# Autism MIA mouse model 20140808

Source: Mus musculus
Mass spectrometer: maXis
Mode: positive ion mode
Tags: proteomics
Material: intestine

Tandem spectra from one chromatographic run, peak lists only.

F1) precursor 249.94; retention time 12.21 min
53.21 17
123.67 17
126.08 17
136.95 21
145.95 16
155.91 19
164.98 14
173.93 16
189.06 17
189.51 18
198.93 26
203.46 17
211.43 18
216.94 49
219.94 15
227.96 17
230.93 35
234.95 100

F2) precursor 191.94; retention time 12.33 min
97.99 48
111.99 40
115.96 32
116.93 40
117.98 29
121.98 28
131.96 29
134.94 100
140.99 34
142.00 29
142.97 45
144.99 36
149.97 42
152.95 65
165.60 37
174.99 35
175.97 32
185.98 40

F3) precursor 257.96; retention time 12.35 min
62.98 43
104.94 43
106.96 38
111.08 47
120.96 48
159.68 41
163.97 48
173.97 43
194.01 40
194.44 43
200.09 45
208.93 44
214.61 45
216.93 100
225.05 42
232.96 42
250.95 45
253.95 51

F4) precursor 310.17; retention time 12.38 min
119.58 45
126.06 30
160.03 31
219.53 31
224.90 33
231.95 37
234.97 31
246.07 31
247.06 30
248.94 28
254.88 30
254.92 33
276.91 52
281.89 33
290.89 28
294.92 100
296.94 31
303.33 33

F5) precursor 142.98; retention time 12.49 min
53.58 52
92.75 23
97.96 100
101.03 17
102.51 20
106.96 15
107.46 44
107.66 20
112.99 38
115.97 57
122.01 32
124.98 85
130.53 48
131.20 11
133.98 80
134.94 86
136.94 38
142.98 59

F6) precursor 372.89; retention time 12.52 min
136.06 43
147.07 43
193.01 46
194.00 42
213.09 56
244.89 46
275.10 38
284.44 40
298.84 51
326.86 42
336.88 100
337.58 39
342.92 44
345.89 42
354.89 81
355.89 61
360.82 49
373.20 39

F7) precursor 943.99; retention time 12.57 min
540.97 5
803.21 39
822.64 11
847.45 45
863.77 22
866.45 26
868.32 37
887.94 35
925.66 24
944.00 100

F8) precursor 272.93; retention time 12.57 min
112.05 91
137.04 47
158.99 44
203.92 45
211.00 46
212.93 72
221.92 47
222.95 50
225.40 50
231.43 52
231.94 51
232.93 50
234.95 100
237.13 44
245.08 47
252.97 47
262.92 45
272.93 66

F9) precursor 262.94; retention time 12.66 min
160.04 48
174.99 43
188.00 45
198.93 63
202.91 44
205.87 45
218.95 73
226.93 67
230.92 51
234.95 91
236.94 41
238.92 44
238.96 46
244.94 100
245.93 44
253.08 52
260.92 59
262.94 46

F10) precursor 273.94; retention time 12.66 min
112.05 52
134.94 33
150.48 28
155.89 37
180.95 59
198.93 65
199.08 36
200.08 36
202.96 32
215.90 29
216.94 32
229.91 31
234.95 100
237.91 32
252.97 36
261.91 37
262.04 31
269.92 53

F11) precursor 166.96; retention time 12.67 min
107.96 39
109.06 46
112.99 35
127.97 34
128.50 35
128.98 34
133.98 50
134.48 44
134.98 45
134.98 44
136.48 36
136.81 35
137.96 45
142.99 100
144.00 35
145.49 35
145.98 49
150.06 39

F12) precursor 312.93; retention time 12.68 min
165.36 25
209.00 22
218.92 22
227.02 22
231.43 24
244.43 24
252.90 23
255.89 25
258.94 21
267.91 28
276.91 43
278.90 34
283.95 27
294.92 79
296.94 28
307.94 22
310.17 27
312.93 100

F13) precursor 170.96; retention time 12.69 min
74.55 30
79.23 32
106.96 61
107.17 23
111.96 33
115.97 40
116.94 34
118.94 24
124.98 59
125.31 28
130.01 27
132.99 35
133.98 100
134.94 64
137.45 26
142.99 49
152.96 33
158.98 25

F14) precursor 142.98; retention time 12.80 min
58.62 34
97.96 31
101.57 33
106.96 39
110.98 31
115.97 71
116.38 16
118.94 25
122.01 27
124.97 36
128.98 35
131.00 45
133.98 100
134.69 14
134.94 27
134.98 42
140.95 24
142.99 65

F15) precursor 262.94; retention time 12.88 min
87.40 44
126.37 43
134.94 45
144.98 47
148.00 54
164.87 44
182.95 44
192.77 50
198.94 64
204.08 48
214.11 61
217.44 40
223.44 63
234.95 100
235.95 42
239.02 44
244.94 78
244.97 61

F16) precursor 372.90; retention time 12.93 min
61.98 32
114.51 34
185.00 33
193.00 37
221.71 34
222.05 41
282.41 37
295.87 37
297.53 33
300.43 43
307.40 34
323.35 34
337.86 33
338.89 36
346.94 40
354.89 100
355.89 38
370.87 36

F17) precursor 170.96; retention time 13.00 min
87.26 30
97.95 34
106.96 30
115.97 38
124.02 38
133.98 36
134.94 100
135.94 30
137.44 38
137.58 42
145.95 35
147.00 31
150.05 30
152.95 30
154.95 33
155.46 30
161.95 31
164.47 43

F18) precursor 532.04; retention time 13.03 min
154.10 40
216.10 45
298.12 39
308.64 40
327.68 42
378.73 42
398.87 50
423.85 39
472.75 41
476.71 45
498.53 39
499.89 47
517.28 46
528.70 45
529.29 71
530.30 100
532.23 42
532.29 75

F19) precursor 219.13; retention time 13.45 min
52.59 31
81.94 26
104.05 26
132.10 100
143.12 30
144.10 29
156.07 42
157.58 28
159.07 26
166.69 27
173.13 69
174.13 47
180.91 31
205.05 26
209.56 26
210.61 30
217.55 33
219.13 77

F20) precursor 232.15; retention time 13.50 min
78.58 50
85.61 50
100.42 59
102.06 54
112.02 48
135.61 56
148.16 60
155.09 50
171.02 52
173.08 49
183.15 46
186.93 52
195.09 60
198.94 53
214.92 50
216.95 51
232.03 100
232.15 74

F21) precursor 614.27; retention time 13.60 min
129.10 49
136.06 39
230.12 52
285.13 52
286.15 36
329.01 40
554.76 35
561.43 42
564.76 38
575.26 39
611.23 36
611.27 43
611.84 38
612.11 38
612.17 44
612.25 36
614.14 35
614.28 100

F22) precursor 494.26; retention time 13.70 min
231.11 66
302.19 58
384.90 55
412.97 68
437.68 69
451.57 57
479.26 59
480.23 88
488.29 59
489.21 56
491.00 59
491.26 100
491.91 56
492.25 87
494.25 59
494.28 88
494.29 99
494.46 59

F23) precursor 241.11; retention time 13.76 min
56.30 15
81.41 14
83.46 14
120.08 22
130.93 14
153.08 16
154.50 22
166.10 17
173.07 14
177.08 22
181.99 15
195.99 15
211.11 14
215.93 14
221.44 16
224.07 17
230.61 14
241.12 100

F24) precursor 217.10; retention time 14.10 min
93.91 15
97.14 16
132.10 21
133.30 14
134.94 16
144.83 15
169.13 17
173.12 15
173.17 15
173.93 15
174.98 26
177.03 23
181.55 15
187.15 15
187.56 18
188.15 15
201.45 18
217.11 100

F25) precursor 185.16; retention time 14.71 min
89.45 42
97.96 36
98.99 50
105.95 43
106.96 41
115.97 75
119.07 44
119.96 38
120.96 40
124.97 59
133.98 60
142.98 100
145.97 38
146.96 41
149.95 36
156.97 49
157.03 45
172.97 40

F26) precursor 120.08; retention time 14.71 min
91.06 32
103.05 43
103.08 28
103.63 30
104.06 24
118.07 10
120.08 100

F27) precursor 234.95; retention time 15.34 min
120.08 30
163.07 39
164.16 30
166.09 42
173.06 30
174.93 29
175.03 29
182.11 35
185.56 34
191.94 31
196.05 29
198.93 56
204.47 40
207.99 29
208.03 37
216.12 35
230.39 36
234.95 100

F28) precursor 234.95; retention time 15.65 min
64.02 31
118.54 34
120.09 30
134.95 31
136.04 31
136.07 52
151.40 34
173.01 39
180.92 34
188.98 32
191.94 32
195.95 34
198.93 38
200.95 33
210.50 34
215.92 36
227.98 31
234.95 100

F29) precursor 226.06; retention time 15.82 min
51.84 32
122.96 29
128.98 40
134.94 31
138.96 61
147.03 36
154.98 37
159.10 31
166.95 37
177.05 32
184.97 100
201.10 32
202.47 32
204.05 30
208.06 33
217.05 31
226.06 90
226.08 35

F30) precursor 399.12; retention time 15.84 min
142.02 9
156.06 9
172.09 9
181.08 11
186.13 16
206.01 10
239.09 15
256.05 14
258.17 9
260.99 10
275.08 9
279.10 9
279.62 9
295.38 9
302.39 9
378.72 9
396.62 14
399.13 100

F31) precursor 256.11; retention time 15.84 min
72.75 21
91.08 23
137.95 23
158.88 22
168.43 23
172.27 20
196.05 25
198.07 22
199.93 30
201.73 21
212.92 26
217.08 22
218.94 22
226.06 49
237.94 21
250.94 21
256.11 100
256.20 21

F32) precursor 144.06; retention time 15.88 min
54.41 25
67.73 20
78.87 36
91.52 32
98.06 20
101.01 34
103.08 23
105.54 22
106.97 100
115.97 31
118.53 26
120.04 23
124.98 29
132.06 23
132.52 24
133.98 30
143.99 18
144.07 78

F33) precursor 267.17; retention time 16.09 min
66.10 28
68.01 22
120.08 27
138.07 26
149.01 23
158.10 24
204.60 23
212.91 23
215.05 25
225.43 26
237.51 22
246.59 29
248.93 25
252.59 26
254.56 31
257.94 23
262.12 33
267.17 100

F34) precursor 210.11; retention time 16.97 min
98.97 40
115.97 45
122.07 49
124.97 40
131.07 44
133.98 85
138.98 40
147.94 55
148.93 45
154.96 40
156.97 49
166.96 60
168.92 56
172.97 49
174.98 40
176.95 53
205.90 45
210.11 100

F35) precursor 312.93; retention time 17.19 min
138.05 15
140.92 17
145.01 21
158.06 16
161.35 15
206.50 16
223.13 17
258.90 81
276.91 42
281.91 16
283.89 15
293.90 16
294.92 100
295.92 16
296.92 36
300.40 24
310.81 16
312.93 40

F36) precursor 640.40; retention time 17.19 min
53.40 45
145.08 61
177.12 44
212.11 97
226.15 50
280.14 60
297.19 55
325.23 47
464.87 63
518.80 51
568.62 45
578.78 47
581.06 50
598.71 46
613.33 50
622.79 48
623.65 49
640.39 100

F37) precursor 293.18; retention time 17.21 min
120.08 100
143.09 51
146.12 82
146.61 39
166.87 39
180.10 50
192.96 39
233.17 42
239.93 50
240.75 44
259.90 46
267.90 49
273.13 39
276.91 50
288.05 45
291.22 41
293.18 57
293.24 42

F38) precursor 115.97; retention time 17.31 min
95.51 100
116.11 91

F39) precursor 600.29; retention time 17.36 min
150.06 40
172.07 34
267.15 34
385.38 37
429.17 35
431.03 34
442.16 38
472.23 35
514.73 35
527.22 40
554.78 38
577.81 33
597.26 41
597.30 38
598.28 33
598.31 42
598.60 44
600.29 100

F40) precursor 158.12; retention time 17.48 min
45.24 42
45.62 43
97.96 47
106.96 53
106.99 50
115.97 97
124.97 100
133.52 42
133.98 95
134.98 59
139.95 45
141.60 57
142.01 50
142.98 46
143.52 46
144.99 62
145.49 71
145.50 52

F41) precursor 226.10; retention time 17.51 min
72.45 40
117.06 44
127.03 39
130.58 49
145.91 36
148.94 38
156.97 100
158.99 37
164.07 44
166.96 67
181.06 44
182.90 44
182.94 37
184.97 62
189.13 37
207.18 44
210.56 44
223.95 60

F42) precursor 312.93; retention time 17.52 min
72.81 49
121.07 41
186.01 45
198.32 46
221.93 48
240.94 50
243.40 50
259.91 42
263.13 49
272.43 48
273.07 54
276.91 100
289.56 51
290.89 49
290.98 45
294.91 75
295.92 66
312.93 44

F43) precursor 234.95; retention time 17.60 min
72.25 26
100.22 19
151.52 25
156.97 23
158.99 20
161.00 26
179.93 20
182.93 25
189.08 23
190.95 20
191.93 19
198.92 20
211.93 21
214.60 24
215.99 19
216.94 19
217.94 21
234.95 100

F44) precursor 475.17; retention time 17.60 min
110.98 21
224.11 24
225.11 33
285.13 43
293.08 23
299.14 100
300.15 40
310.04 24
310.91 30
350.85 23
381.66 26
410.39 24
412.98 23
416.14 24
430.84 23
460.40 28
468.26 27
475.17 59

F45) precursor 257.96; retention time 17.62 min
120.53 41
134.94 45
142.99 48
164.92 48
178.47 42
188.05 42
189.07 42
197.12 41
198.93 67
212.92 63
216.94 100
222.58 48
232.09 50
234.94 97
236.94 44
236.96 71
252.95 89
257.97 42

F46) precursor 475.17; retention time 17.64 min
147.08 44
208.12 42
224.11 49
225.62 42
239.12 58
285.13 53
299.14 69
300.14 42
379.35 42
379.88 53
389.52 45
398.91 51
402.92 44
406.44 44
415.85 46
426.29 51
435.53 44
475.17 100

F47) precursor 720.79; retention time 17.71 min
412.69 64
462.57 81
518.75 76
519.22 88
552.75 67
564.82 100
576.96 88
588.77 76
604.26 75
611.31 67
640.30 94
669.27 75
692.47 88
697.35 67
704.89 72
718.10 66
718.79 84
721.04 78

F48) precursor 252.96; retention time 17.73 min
110.93 17
112.92 14
130.16 15
146.08 14
152.15 14
194.92 14
195.41 14
198.93 23
199.38 15
216.94 19
230.93 16
232.94 14
234.95 100
235.03 15
235.94 22
241.95 15
248.98 14
252.96 24

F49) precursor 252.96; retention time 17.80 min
73.97 12
129.52 12
138.97 13
146.39 14
152.89 12
152.96 16
175.48 13
189.05 13
198.93 40
201.01 14
205.94 12
209.97 12
216.94 18
234.95 100
235.95 16
236.94 19
251.11 15
252.96 48

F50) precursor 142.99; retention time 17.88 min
97.97 39
102.00 42
103.95 29
104.00 29
106.96 38
108.96 28
121.97 72
131.96 43
133.98 100
140.95 35
142.94 43
143.00 10

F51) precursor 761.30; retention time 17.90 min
128.70 33
147.08 40
184.08 100
244.17 35
355.63 44
384.72 35
388.10 38
490.23 35
570.79 40
583.33 40
622.76 41
674.21 35
684.00 37
697.22 34
719.33 35
731.22 37
758.55 44
761.30 48

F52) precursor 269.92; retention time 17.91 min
88.85 68
140.16 100
166.13 81
174.99 82
180.95 76
183.95 69
184.02 72
185.44 68
187.05 81
203.92 69
223.93 94
229.47 85
236.03 71
237.92 74
240.13 71
248.93 69
254.44 69
257.04 97

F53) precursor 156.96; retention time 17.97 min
45.29 33
53.63 41
106.99 36
111.96 40
115.96 78
116.93 44
116.98 37
124.98 64
125.97 38
133.98 67
134.95 39
134.98 37
142.96 33
142.99 100
144.99 44
145.04 37
147.05 38
156.97 33

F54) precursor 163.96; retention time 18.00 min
112.54 34
115.97 70
124.97 50
125.48 50
125.97 59
128.48 38
130.55 42
133.98 96
134.48 53
138.95 40
139.56 100
142.99 72
145.95 36
147.00 54
147.02 38
148.58 41
155.47 61
156.96 37

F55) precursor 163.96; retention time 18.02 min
97.96 51
106.96 50
107.46 46
108.73 53
123.05 49
124.97 100
125.47 61
125.97 44
130.56 59
133.98 53
134.00 51
134.07 40
134.48 85
136.39 42
140.06 44
142.99 41
143.49 49
145.95 42

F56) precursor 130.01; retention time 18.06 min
66.80 12
86.15 94
99.56 71
110.98 85
113.96 46
116.93 71
118.39 37
124.77 96
126.52 96
127.01 100
130.17 50

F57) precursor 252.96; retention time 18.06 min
83.84 16
101.96 19
127.94 14
194.99 14
198.93 44
200.93 25
203.91 17
209.93 15
216.94 61
216.98 18
217.95 15
234.95 100
236.95 24
239.94 26
240.43 16
241.44 15
252.96 15
253.17 16

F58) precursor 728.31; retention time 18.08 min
159.09 61
382.20 73
396.20 70
397.22 100
420.19 69
442.23 55
462.23 65
462.87 57
467.72 78
477.74 62
574.78 61
591.50 65
629.74 61
642.26 61
647.44 66
657.68 72
669.71 72
724.90 84

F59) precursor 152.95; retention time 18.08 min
66.48 34
100.96 33
106.96 44
110.98 32
112.53 48
116.93 100
118.91 42
120.51 55
121.55 46
129.03 37
134.94 67
137.02 36
137.05 47
137.64 37
140.07 42
143.99 37
145.10 38
152.95 66

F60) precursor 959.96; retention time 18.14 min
219.14 31
233.10 36
536.31 44
578.10 40
602.24 31
617.27 33
689.05 37
769.47 32
770.73 27
775.22 50
808.37 40
826.35 40
828.26 54
836.56 41
856.45 34
863.04 40
959.94 82
959.98 100
